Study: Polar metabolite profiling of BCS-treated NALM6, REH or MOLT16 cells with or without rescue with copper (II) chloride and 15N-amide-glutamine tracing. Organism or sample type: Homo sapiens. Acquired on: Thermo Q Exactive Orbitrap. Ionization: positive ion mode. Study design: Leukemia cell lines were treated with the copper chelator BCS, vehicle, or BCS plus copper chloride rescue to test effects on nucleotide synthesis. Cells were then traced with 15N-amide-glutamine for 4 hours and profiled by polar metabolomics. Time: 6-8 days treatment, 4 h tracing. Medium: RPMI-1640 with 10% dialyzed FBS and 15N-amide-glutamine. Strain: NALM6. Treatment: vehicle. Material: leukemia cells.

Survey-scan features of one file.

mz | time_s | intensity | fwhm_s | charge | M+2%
572.991 | 674 | 1.6e6 | 19 | - | -
570.997 | 674 | 1.6e6 | 21 | - | -
212.095 | 676 | 4.3e6 | 113 | 1 | -
231.011 | 676 | 3.1e6 | 43 | 1 | -
136.062 | 676 | 1.9e6 | 37 | 1 | 95
365.081 | 676 | 1.3e6 | 33 | 1 | -
118.086 | 679 | 1.6e6 | 487 | 1 | -
124.087 | 682 | 7.8e6 | 4 | - | -
134.045 | 683 | 7.4e5 | 15 | - | -
247.055 | 685 | 1.3e6 | 12 | 1 | -
277.102 | 686 | 2.0e6 | 12 | 1 | -
375.113 | 686 | 1.5e6 | 13 | 1 | 21
242.641 | 689 | 1.7e6 | 18 | 2 | -
230.027 | 697 | 1.5e6 | 36 | - | -
181.009 | 698 | 7.1e5 | 24 | - | -
225.072 | 709 | 3.1e6 | 42 | - | -
364.097 | 709 | 2.2e6 | 12 | 1 | -
208.045 | 709 | 2.2e6 | 48 | - | -
190.035 | 712 | 3.4e6 | 45 | - | -
231.061 | 712 | 7.5e5 | 52 | 1 | -
147.029 | 712 | 7.3e5 | 51 | - | -
244.044 | 712 | 7.2e5 | 13 | 1 | -
307.076 | 713 | 2.3e6 | 12 | 1 | -
247.055 | 715 | 1.5e6 | 15 | 1 | -
180.087 | 716 | 6.3e6 | 63 | - | -
366.065 | 716 | 3.5e6 | 17 | 1 | 3
253.103 | 718 | 9.0e5 | 54 | 1 | -
322.075 | 719 | 1.6e6 | 20 | 1 | -
162.076 | 722 | 4.8e6 | 66 | - | -
263.086 | 724 | 1.2e6 | 14 | 1 | -
249.071 | 725 | 7.9e5 | 14 | 1 | -
485.972 | 734 | 5.1e6 | 17 | 1 | 3
503.000 | 734 | 3.5e6 | 17 | 1 | 4
171.149 | 734 | 2.3e6 | 26 | - | -
507.940 | 734 | 2.1e6 | 17 | 1 | 15
548.970 | 734 | 1.7e6 | 17 | 1 | 14
484.975 | 734 | 1.5e6 | 17 | - | -
502.002 | 734 | 1.1e6 | 15 | - | -
320.060 | 737 | 7.4e5 | 14 | 1 | -
215.016 | 742 | 9.8e5 | 17 | 1 | -
322.991 | 743 | 9.6e5 | 18 | 1 | -
171.149 | 751 | 2.3e6 | 53 | - | -
507.955 | 753 | 8.8e5 | 20 | - | -
483.991 | 753 | 8.2e5 | 17 | - | -
485.985 | 754 | 1.5e6 | 17 | 1 | 4
484.989 | 754 | 8.2e5 | 17 | - | -
306.092 | 760 | 1.4e6 | 12 | 1 | 3
328.074 | 762 | 1.1e6 | 12 | - | -
243.964 | 768 | 8.3e5 | 18 | 1 | 5
133.097 | 774 | 1.7e6 | 18 | 1 | -
116.071 | 774 | 9.9e5 | 18 | 1 | -
334.076 | 775 | 7.7e5 | 15 | 1 | -
526.990 | 793 | 1.6e6 | 18 | 1 | 5
363.055 | 793 | 1.4e6 | 17 | 1 | 3
408.112 | 793 | 9.3e5 | 15 | 1 | 3
523.998 | 793 | 8.4e5 | 18 | 1 | 23
385.036 | 797 | 9.8e5 | 18 | 1 | -
171.149 | 815 | 2.3e6 | 28 | - | -
88.076 | 821 | 8.9e5 | 154 | - | -
137.104 | 833 | 1.2e6 | 6 | - | -
130.086 | 833 | 9.6e5 | 8 | - | -
171.149 | 835 | 2.6e6 | 47 | - | -
366.039 | 835 | 1.3e6 | 20 | 1 | 3
246.180 | 836 | 9.4e5 | 18 | 1 | -
322.075 | 838 | 2.7e7 | 14 | 1 | 2
344.057 | 838 | 2.7e7 | 14 | 1 | 2
665.126 | 838 | 8.3e6 | 9 | 1 | 6
360.031 | 838 | 4.1e6 | 14 | 1 | 7
367.133 | 838 | 3.5e6 | 14 | 1 | 2
304.065 | 838 | 3.2e6 | 14 | 1 | 3
276.070 | 838 | 1.2e6 | 14 | 1 | -
194.045 | 838 | 9.8e5 | 14 | 1 | -
286.055 | 838 | 8.3e5 | 12 | 1 | -
212.055 | 838 | 7.7e5 | 12 | 1 | -
130.086 | 842 | 1.4e6 | 14 | 1 | -
155.127 | 844 | 4.9e6 | 20 | - | -
137.104 | 844 | 2.6e6 | 18 | - | -
147.113 | 844 | 1.7e6 | 20 | 1 | -
88.076 | 850 | 8.5e5 | 40 | - | -
175.119 | 873 | 6.7e7 | 12 | 1 | -
158.093 | 874 | 8.8e5 | 26 | - | -
176.117 | 876 | 1.0e6 | 26 | 1 | -
197.101 | 877 | 1.1e6 | 23 | 1 | -
185.127 | 879 | 2.0e7 | 27 | - | -
184.124 | 880 | 8.3e5 | 27 | - | -
88.076 | 886 | 8.0e5 | 29 | - | -
175.119 | 956 | 1.2e6 | 43 | - | -
146.165 | 994 | 7.9e5 | 37 | - | -
88.076 | 1004 | 8.9e5 | 149 | - | -
171.149 | 1016 | 2.3e6 | 34 | - | -
226.180 | 1035 | 9.9e5 | 473 | - | -
163.072 | 1047 | 1.3e6 | 33 | - | -
165.087 | 1080 | 9.9e5 | 34 | 1 | -
128.954 | 1088 | 1.9e6 | 119 | - | -
149.023 | 1125 | 1.3e6 | 543 | - | -
130.958 | 1129 | 1.6e6 | 6 | - | -
128.948 | 1133 | 2.9e6 | 12 | - | -
128.946 | 1133 | 1.1e6 | 29 | - | -
274.924 | 1138 | 9.5e5 | 29 | - | -
169.949 | 1138 | 7.3e5 | 29 | - | -
